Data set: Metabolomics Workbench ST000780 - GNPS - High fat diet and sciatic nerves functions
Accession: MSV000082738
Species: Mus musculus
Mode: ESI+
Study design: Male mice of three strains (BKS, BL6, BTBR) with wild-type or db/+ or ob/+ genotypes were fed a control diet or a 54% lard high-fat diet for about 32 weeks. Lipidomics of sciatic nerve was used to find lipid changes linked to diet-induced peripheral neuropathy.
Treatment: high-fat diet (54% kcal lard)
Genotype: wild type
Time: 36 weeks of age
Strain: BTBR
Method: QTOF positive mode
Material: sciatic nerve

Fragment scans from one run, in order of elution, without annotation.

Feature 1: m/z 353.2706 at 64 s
Mz 232.9824 Int 100
Mz 161.0956 Int 82
Mz 293.0033 Int 76
Mz 277.1797 Int 59
Mz 221.1170 Int 40
Mz 203.1045 Int 32
Mz 148.8878 Int 26
Mz 146.8746 Int 21
Mz 294.2099 Int 19
Mz 261.2195 Int 15
Mz 250.9983 Int 15
Mz 336.2195 Int 12
Mz 311.0159 Int 10
Mz 59.0626 Int 10
Mz 60.0485 Int 10
Mz 336.2765 Int 8
Mz 116.9681 Int 7
Mz 235.1631 Int 7
Mz 232.9131 Int 7
Mz 336.2532 Int 6
Mz 77.0738 Int 6
Mz 93.0738 Int 5
Mz 294.1942 Int 5
Mz 235.1729 Int 5
Mz 233.9829 Int 5
Mz 274.9922 Int 4
Mz 175.1147 Int 4
Mz 217.1566 Int 4
Mz 133.1048 Int 4
Mz 194.9625 Int 4
Mz 335.2646 Int 3
Mz 323.0876 Int 3
Mz 179.1091 Int 3
Mz 233.0040 Int 3
Mz 169.1143 Int 3
Mz 294.0142 Int 3

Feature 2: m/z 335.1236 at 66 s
Mz 335.1229 Int 100
Mz 59.0626 Int 15
Mz 59.0704 Int 5
Mz 232.9833 Int 4
Mz 98.9772 Int 4
Mz 256.9576 Int 2
Mz 216.9456 Int 1

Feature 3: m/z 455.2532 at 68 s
Mz 455.2527 Int 100
Mz 59.0628 Int 68

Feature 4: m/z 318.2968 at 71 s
Mz 318.2993 Int 100
Mz 256.2636 Int 27
Mz 283.2705 Int 3
Mz 301.2105 Int 3
Mz 300.2841 Int 3
Mz 219.1745 Int 2
Mz 70.0701 Int 2
Mz 283.2505 Int 1
Mz 132.1036 Int 1
Mz 88.0810 Int 1
Mz 71.0912 Int 1
Mz 301.2608 Int 1
Mz 88.0742 Int 1
Mz 257.9642 Int 1
Mz 114.0715 Int 1
Mz 100.1162 Int 1

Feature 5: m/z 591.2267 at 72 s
Mz 195.0355 Int 100
Mz 532.2523 Int 14
Mz 116.9674 Int 10
Mz 397.2919 Int 7
Mz 313.2336 Int 7
Mz 591.2231 Int 6
Mz 582.3806 Int 4
Mz 495.1788 Int 3
Mz 314.2824 Int 3
Mz 386.2804 Int 2
Mz 574.2061 Int 2
Mz 519.3099 Int 2
Mz 146.9839 Int 2

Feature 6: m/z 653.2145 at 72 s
Mz 653.2192 Int 100
Mz 59.0622 Int 10
Mz 593.1360 Int 3

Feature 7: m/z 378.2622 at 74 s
Mz 100.1130 Int 100
Mz 378.2669 Int 43
Mz 279.0941 Int 33
Mz 83.0870 Int 10
Mz 361.2276 Int 8
Mz 257.9687 Int 6
Mz 256.9680 Int 6
Mz 201.0452 Int 5
Mz 255.9838 Int 4
Mz 149.0193 Int 4
Mz 98.9761 Int 4
Mz 129.0176 Int 4
Mz 185.0854 Int 3
Mz 297.0042 Int 3
Mz 187.1435 Int 3
Mz 55.0572 Int 3
Mz 361.0946 Int 3
Mz 361.2689 Int 3
Mz 275.9789 Int 2
Mz 214.9521 Int 2
Mz 148.0271 Int 2

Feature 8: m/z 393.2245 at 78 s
Mz 358.3010 Int 100
Mz 340.2914 Int 50
Mz 266.2566 Int 38
Mz 376.3157 Int 26
Mz 248.2413 Int 16
Mz 284.2653 Int 11
Mz 265.2534 Int 8
Mz 122.1086 Int 7
Mz 149.0224 Int 6
Mz 283.2582 Int 6
Mz 100.1126 Int 5
Mz 136.1181 Int 4
Mz 121.1017 Int 4
Mz 150.1341 Int 4
Mz 339.2142 Int 3
Mz 69.0735 Int 3
Mz 113.0633 Int 3
Mz 83.0862 Int 3
Mz 67.0546 Int 3
Mz 375.3052 Int 3
Mz 357.3094 Int 3
Mz 135.1154 Int 3
Mz 302.2441 Int 2
Mz 96.0909 Int 2
Mz 393.2218 Int 2
Mz 95.0849 Int 2
Mz 166.1664 Int 2

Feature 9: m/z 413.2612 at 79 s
Mz 413.2630 Int 100
Mz 232.9839 Int 31
Mz 293.0019 Int 28
Mz 311.0169 Int 6
Mz 339.2259 Int 4
Mz 250.9888 Int 3
Mz 353.0587 Int 3
Mz 100.1108 Int 3
Mz 353.0276 Int 3
Mz 232.9226 Int 3
Mz 101.1159 Int 2
Mz 148.8869 Int 2
Mz 146.8766 Int 1
Mz 83.0859 Int 1
Mz 321.2121 Int 1

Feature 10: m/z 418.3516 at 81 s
Mz 418.3513 Int 100
Mz 355.2849 Int 15
Mz 401.3450 Int 12
Mz 401.2573 Int 10
Mz 401.2206 Int 7
Mz 383.2801 Int 4
Mz 365.2583 Int 4
Mz 269.0765 Int 4
Mz 95.0918 Int 4
Mz 400.2741 Int 3
Mz 383.2353 Int 3
Mz 281.2413 Int 2
Mz 256.9589 Int 2
Mz 59.0633 Int 2
Mz 100.1102 Int 2
Mz 365.2739 Int 1

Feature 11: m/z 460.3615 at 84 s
Mz 460.3604 Int 100
Mz 88.0765 Int 90
Mz 415.2099 Int 41
Mz 119.0867 Int 17
Mz 288.2678 Int 15
Mz 442.2703 Int 14
Mz 135.0781 Int 11
Mz 233.1543 Int 9
Mz 306.2749 Int 8
Mz 251.1631 Int 8
Mz 386.2602 Int 7
Mz 419.1910 Int 5
Mz 288.2843 Int 4
Mz 193.1189 Int 4
Mz 443.2493 Int 4
Mz 443.3586 Int 3
Mz 249.1176 Int 3
Mz 425.3416 Int 3
Mz 425.2273 Int 3
Mz 135.0989 Int 2
Mz 285.1474 Int 2
Mz 133.0626 Int 2
Mz 443.2715 Int 2

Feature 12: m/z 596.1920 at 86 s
Mz 579.1615 Int 100
Mz 523.1014 Int 48
Mz 596.1912 Int 28
Mz 493.0913 Int 9
Mz 359.0817 Int 7
Mz 117.0099 Int 6
Mz 415.1362 Int 6
Mz 549.1561 Int 3
Mz 467.0475 Int 2
Mz 577.2825 Int 2

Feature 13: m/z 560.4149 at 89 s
Mz 525.3740 Int 100
Mz 507.3628 Int 97
Mz 560.4116 Int 72
Mz 227.1270 Int 63
Mz 245.1396 Int 37
Mz 543.3852 Int 28
Mz 337.2742 Int 22
Mz 383.2398 Int 17
Mz 171.1046 Int 16
Mz 355.2803 Int 14
Mz 543.2120 Int 12
Mz 125.0959 Int 9
Mz 399.2343 Int 9
Mz 500.2831 Int 8
Mz 245.2323 Int 6
Mz 440.1310 Int 6
Mz 195.0392 Int 5
Mz 477.0001 Int 4
Mz 109.1019 Int 3
Mz 263.2480 Int 2

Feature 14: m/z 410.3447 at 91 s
Mz 393.3242 Int 100
Mz 410.3423 Int 89
Mz 149.0230 Int 83
Mz 239.1484 Int 60
Mz 133.0866 Int 29
Mz 177.1136 Int 19
Mz 393.2350 Int 16
Mz 393.2129 Int 14
Mz 89.0615 Int 14
Mz 115.0766 Int 12
Mz 350.1660 Int 8
Mz 268.1765 Int 6
Mz 279.1460 Int 6
Mz 71.0869 Int 6
Mz 311.2737 Int 5
Mz 167.0341 Int 4
Mz 322.3097 Int 4
Mz 309.1472 Int 4
Mz 279.1620 Int 3
Mz 151.0988 Int 3
Mz 349.1672 Int 3
Mz 121.0240 Int 3
Mz 113.1336 Int 3
Mz 100.1160 Int 3
Mz 155.1769 Int 3
Mz 287.2495 Int 2

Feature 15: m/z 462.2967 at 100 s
Mz 462.2962 Int 100
Mz 308.2936 Int 15
Mz 290.2823 Int 14
Mz 444.2834 Int 14
Mz 388.2574 Int 3
Mz 155.0093 Int 1
Mz 247.2415 Int 1
Mz 121.1008 Int 1
Mz 427.3089 Int 1
Mz 445.1239 Int 1
Mz 81.0712 Int 1
Mz 313.2755 Int 1
Mz 142.0233 Int 1
Mz 147.1148 Int 1

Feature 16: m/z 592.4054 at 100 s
Mz 399.2356 Int 100
Mz 592.4006 Int 51
Mz 227.1269 Int 22
Mz 245.1375 Int 8
Mz 171.1003 Int 6
Mz 125.0963 Int 3
Mz 575.4001 Int 3
Mz 397.2172 Int 2
Mz 415.2270 Int 2
Mz 427.2633 Int 2
Mz 195.0355 Int 2
Mz 155.1080 Int 2

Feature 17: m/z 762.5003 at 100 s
Mz 762.4933 Int 100
Mz 415.2305 Int 21
Mz 397.2206 Int 17
Mz 227.1269 Int 14
Mz 567.3110 Int 13
Mz 569.3210 Int 12
Mz 399.2396 Int 11
Mz 551.3129 Int 9
Mz 549.3035 Int 7
Mz 171.1022 Int 7
Mz 585.3188 Int 6
Mz 585.3474 Int 3
Mz 567.3531 Int 3
Mz 125.0930 Int 3
Mz 379.2069 Int 3
Mz 702.2720 Int 2
Mz 533.3019 Int 2
Mz 381.2262 Int 2
Mz 441.3222 Int 2
Mz 395.9450 Int 2
Mz 184.0688 Int 2
Mz 153.0926 Int 2
Mz 521.3190 Int 2
Mz 496.3614 Int 2
Mz 415.2596 Int 1
Mz 577.5474 Int 1
Mz 474.2586 Int 1
Mz 97.1035 Int 1
Mz 81.0710 Int 1
Mz 531.2912 Int 1
Mz 518.3071 Int 1
Mz 123.1147 Int 1

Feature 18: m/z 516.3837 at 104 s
Mz 499.3606 Int 100
Mz 359.2026 Int 23
Mz 305.2505 Int 12
Mz 177.1108 Int 11
Mz 261.2219 Int 8
Mz 133.0834 Int 8
Mz 165.0902 Int 7
Mz 209.1131 Int 6
Mz 209.1275 Int 4
Mz 349.2837 Int 4
Mz 121.0626 Int 3
Mz 481.3492 Int 3
Mz 89.0573 Int 2
Mz 315.1803 Int 2

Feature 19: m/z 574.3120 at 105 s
Mz 557.2929 Int 100
Mz 574.3200 Int 41
Mz 119.0866 Int 29
Mz 423.2182 Int 15
Mz 289.1487 Int 9
Mz 421.2003 Int 9
Mz 539.2812 Int 7
Mz 271.1352 Int 7
Mz 421.2152 Int 5
Mz 539.3901 Int 4
Mz 253.1288 Int 3
Mz 171.0478 Int 3
Mz 513.1917 Int 3
Mz 440.1878 Int 3
Mz 133.0653 Int 3
Mz 403.1942 Int 2
Mz 189.0578 Int 2

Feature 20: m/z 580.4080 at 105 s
Mz 522.3548 Int 100
Mz 184.0736 Int 38
Mz 531.2816 Int 13
Mz 518.2569 Int 12
Mz 340.2899 Int 10
Mz 550.1625 Int 7
Mz 504.3412 Int 7
Mz 459.2149 Int 5
Mz 518.2412 Int 5
Mz 457.2040 Int 4
Mz 520.3204 Int 3
Mz 481.3028 Int 3
Mz 119.0860 Int 2
Mz 149.0965 Int 2
Mz 480.3249 Int 2

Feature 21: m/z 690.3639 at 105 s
Mz 496.3397 Int 100
Mz 690.3692 Int 17
Mz 184.0726 Int 10
Mz 478.3288 Int 4
Mz 104.1085 Int 2

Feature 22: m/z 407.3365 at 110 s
Mz 347.1869 Int 100
Mz 239.1463 Int 60
Mz 298.0956 Int 24
Mz 133.0875 Int 18
Mz 282.0394 Int 12
Mz 116.9715 Int 11
Mz 390.2944 Int 10
Mz 208.0343 Int 10
Mz 89.0616 Int 9
Mz 224.0659 Int 5
Mz 91.0545 Int 5
Mz 195.0317 Int 5
Mz 169.0154 Int 5
Mz 155.0122 Int 4
Mz 149.0230 Int 4
Mz 59.0607 Int 4
Mz 123.0259 Int 4

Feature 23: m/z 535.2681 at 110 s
Mz 59.0630 Int 100
Mz 341.2661 Int 56
Mz 475.2254 Int 52
Mz 414.9662 Int 49
Mz 308.3031 Int 40
Mz 256.9683 Int 17
Mz 195.0302 Int 12
Mz 476.2098 Int 9
Mz 363.1727 Int 8
Mz 533.6067 Int 7
Mz 104.1147 Int 6
Mz 533.5552 Int 5
Mz 476.2514 Int 5

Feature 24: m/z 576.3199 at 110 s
Mz 477.2199 Int 100
Mz 435.1666 Int 98
Mz 576.3170 Int 97
Mz 559.2914 Int 95
Mz 229.0045 Int 38
Mz 518.3184 Int 34
Mz 119.0889 Int 17
Mz 423.1927 Int 15
Mz 183.0449 Int 15
Mz 100.1139 Int 14
Mz 481.3485 Int 13
Mz 516.1600 Int 10
Mz 379.1074 Int 9
Mz 515.1686 Int 8
Mz 516.1479 Int 7
Mz 425.2121 Int 6
Mz 198.9936 Int 5
Mz 479.3920 Int 5
Mz 423.2206 Int 4
Mz 147.0175 Int 4
Mz 119.0825 Int 4
Mz 379.1280 Int 4
Mz 120.0851 Int 4
Mz 165.0320 Int 4
Mz 291.1530 Int 4
Mz 273.1361 Int 3
Mz 120.0894 Int 3
Mz 515.1470 Int 3
Mz 197.1018 Int 3
Mz 424.2243 Int 3
Mz 271.0536 Int 2

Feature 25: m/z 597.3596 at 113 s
Mz 537.2217 Int 100
Mz 597.3538 Int 55
Mz 580.1682 Int 42
Mz 343.1941 Int 28
Mz 439.2253 Int 19
Mz 550.1613 Int 13
Mz 455.2253 Int 11
Mz 551.3583 Int 9
Mz 267.1225 Int 7
Mz 326.1327 Int 6
Mz 410.2260 Int 6
Mz 562.3702 Int 5
Mz 499.3487 Int 5
Mz 198.0490 Int 5
Mz 232.9837 Int 5
Mz 477.1720 Int 4
Mz 409.2151 Int 4
Mz 339.1395 Int 3
Mz 498.2740 Int 3
Mz 477.1952 Int 3
Mz 498.3517 Int 3
Mz 524.1052 Int 3
Mz 261.1204 Int 3
Mz 223.0444 Int 3
Mz 280.1242 Int 3
Mz 538.2341 Int 3
Mz 195.0330 Int 2
Mz 395.2087 Int 2
Mz 148.8875 Int 2
Mz 523.1009 Int 2

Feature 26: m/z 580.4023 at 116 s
Mz 522.3533 Int 100
Mz 580.3961 Int 23
Mz 184.0730 Int 13
Mz 504.3469 Int 5
Mz 457.1985 Int 4
Mz 518.2603 Int 4
Mz 481.3065 Int 3
Mz 537.2468 Int 3
Mz 104.1077 Int 2

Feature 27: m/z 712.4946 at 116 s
Mz 712.5026 Int 100
Mz 677.4651 Int 57
Mz 695.4675 Int 33
Mz 507.3673 Int 28
Mz 399.2390 Int 24
Mz 523.3618 Int 20
Mz 651.2311 Int 17
Mz 381.2242 Int 11
Mz 518.3258 Int 9
Mz 659.4382 Int 8
Mz 227.1260 Int 7
Mz 544.3348 Int 7
Mz 505.3526 Int 4
Mz 397.2299 Int 4
Mz 195.0374 Int 4
Mz 459.2388 Int 4
Mz 261.2241 Int 3
Mz 577.3682 Int 3
Mz 659.4818 Int 3
Mz 695.4949 Int 3
Mz 489.3546 Int 3
Mz 171.1004 Int 3
Mz 677.5174 Int 3
Mz 650.3331 Int 3
Mz 312.9487 Int 2
Mz 227.1419 Int 2
Mz 569.2933 Int 2
Mz 183.1347 Int 2
Mz 457.1899 Int 2
Mz 423.2727 Int 2
Mz 676.2516 Int 1
Mz 659.4645 Int 1
Mz 495.3578 Int 1
Mz 109.0764 Int 1

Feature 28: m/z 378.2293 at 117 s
Mz 319.1960 Int 100
Mz 279.0930 Int 48
Mz 378.2278 Int 14
Mz 201.0437 Int 4
Mz 100.1126 Int 4
Mz 256.9723 Int 4
Mz 257.9716 Int 4
Mz 337.2191 Int 2
Mz 254.1870 Int 2
Mz 221.0848 Int 2

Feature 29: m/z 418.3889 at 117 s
Mz 383.3150 Int 100
Mz 401.3296 Int 17
Mz 418.3905 Int 15
Mz 309.2789 Int 11
Mz 100.1136 Int 10
Mz 291.2675 Int 6
Mz 273.2552 Int 4
Mz 83.0879 Int 4
Mz 281.2864 Int 4
Mz 175.1485 Int 2
Mz 263.2808 Int 2

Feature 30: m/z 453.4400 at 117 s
Mz 453.4421 Int 100
Mz 100.1134 Int 66
Mz 336.3271 Int 47
Mz 259.0647 Int 33
Mz 334.1703 Int 11
Mz 85.0290 Int 10
Mz 83.0872 Int 9
Mz 217.0164 Int 8
Mz 436.3780 Int 6
Mz 418.2876 Int 6
Mz 55.0567 Int 6
Mz 89.0640 Int 5
Mz 319.1876 Int 5
Mz 274.2591 Int 5
Mz 145.1053 Int 5
Mz 239.1542 Int 4
Mz 69.0748 Int 4
Mz 86.0377 Int 4
Mz 60.0848 Int 3
Mz 320.2066 Int 3
Mz 319.2940 Int 3
Mz 59.0625 Int 2
Mz 81.0719 Int 2
Mz 276.1344 Int 2
Mz 240.1520 Int 1
Mz 195.0267 Int 1

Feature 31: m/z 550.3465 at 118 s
Mz 550.3486 Int 100
Mz 184.0730 Int 54
Mz 533.2607 Int 45
Mz 399.1790 Int 21
Mz 207.0651 Int 9
Mz 175.1110 Int 8
Mz 283.0976 Int 6
Mz 119.0867 Int 5
Mz 133.0621 Int 5
Mz 237.1655 Int 5
Mz 161.0547 Int 4
Mz 149.0223 Int 4
Mz 475.2076 Int 3
Mz 297.1302 Int 3
Mz 417.1699 Int 3
Mz 381.1683 Int 3
Mz 225.0555 Int 2
Mz 341.1414 Int 2
Mz 309.1914 Int 2
Mz 251.1427 Int 2
Mz 309.1703 Int 1
Mz 195.0342 Int 1
Mz 125.0017 Int 1

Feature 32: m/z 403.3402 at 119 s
Mz 343.1941 Int 100
Mz 403.3455 Int 31
Mz 293.2865 Int 20
Mz 385.3234 Int 19
Mz 343.0868 Int 10
Mz 275.2666 Int 9
Mz 282.9649 Int 7
Mz 125.1095 Int 7
Mz 343.0790 Int 6
Mz 359.2064 Int 4
Mz 86.0354 Int 4
Mz 59.0629 Int 3
Mz 209.1155 Int 3
Mz 195.0358 Int 3

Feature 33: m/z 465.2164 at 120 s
Mz 235.1464 Int 100
Mz 331.1429 Int 55
Mz 220.1253 Int 35
Mz 237.1603 Int 33
Mz 465.2135 Int 30
Mz 225.0682 Int 17
Mz 197.0769 Int 15
Mz 119.0870 Int 12
Mz 313.1339 Int 11
Mz 59.0607 Int 8
Mz 195.0353 Int 7
Mz 131.0875 Int 6
Mz 167.0637 Int 6
Mz 281.1233 Int 5
Mz 223.1470 Int 5
Mz 331.1747 Int 4
Mz 281.1059 Int 4
Mz 405.0423 Int 4
Mz 165.0483 Int 4
Mz 105.0728 Int 3
Mz 133.0708 Int 3
Mz 299.1232 Int 3
Mz 281.0499 Int 2

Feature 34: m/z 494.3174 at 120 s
Mz 195.0359 Int 100
Mz 494.3159 Int 16
Mz 116.9681 Int 13
Mz 300.2905 Int 7
Mz 283.1765 Int 3
Mz 282.2733 Int 3

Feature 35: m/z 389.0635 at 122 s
Mz 195.0363 Int 100
Mz 116.9684 Int 28
Mz 371.0555 Int 20
Mz 389.0639 Int 6
Mz 134.9785 Int 4
Mz 152.9879 Int 2

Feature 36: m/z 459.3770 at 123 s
Mz 459.3774 Int 100
Mz 59.0626 Int 41
Mz 338.9652 Int 7
Mz 399.2646 Int 7
Mz 266.2980 Int 5
Mz 402.0767 Int 5
Mz 223.1366 Int 3
Mz 100.1137 Int 2
Mz 266.2830 Int 2
Mz 256.9616 Int 2
Mz 442.3432 Int 1

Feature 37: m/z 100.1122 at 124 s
Mz 55.0575 Int 100
Mz 83.0879 Int 73
Mz 100.1149 Int 50
Mz 53.0412 Int 3

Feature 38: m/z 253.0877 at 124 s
Mz 195.0358 Int 100
Mz 116.9682 Int 62
Mz 59.0632 Int 42
Mz 253.0882 Int 11
Mz 134.9795 Int 5
Mz 152.9891 Int 3
Mz 114.9530 Int 3
Mz 88.9398 Int 2

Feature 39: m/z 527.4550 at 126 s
Mz 328.2043 Int 100
Mz 327.2007 Int 98
Mz 133.0854 Int 38
Mz 510.4061 Int 33
Mz 510.1877 Int 24
Mz 89.0609 Int 21
Mz 177.1114 Int 16
Mz 134.0887 Int 9
Mz 454.1258 Int 9
Mz 342.3082 Int 6
Mz 178.1158 Int 6
Mz 239.1482 Int 5
Mz 221.1363 Int 4
Mz 283.1740 Int 4
Mz 284.1797 Int 3
Mz 90.0649 Int 3
Mz 525.7346 Int 3
Mz 453.1212 Int 3
Mz 222.1413 Int 2
Mz 223.0516 Int 2
Mz 224.0548 Int 2

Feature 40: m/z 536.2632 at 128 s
Mz 476.2452 Int 100
Mz 415.1880 Int 54
Mz 536.2676 Int 30
Mz 433.2033 Int 23
Mz 184.0720 Int 9
Mz 281.0546 Int 8
Mz 161.9616 Int 6
Mz 476.2148 Int 5
Mz 175.9539 Int 4
Mz 494.2648 Int 4
Mz 441.1383 Int 3
Mz 433.2357 Int 3
Mz 342.2454 Int 3
Mz 136.9287 Int 3
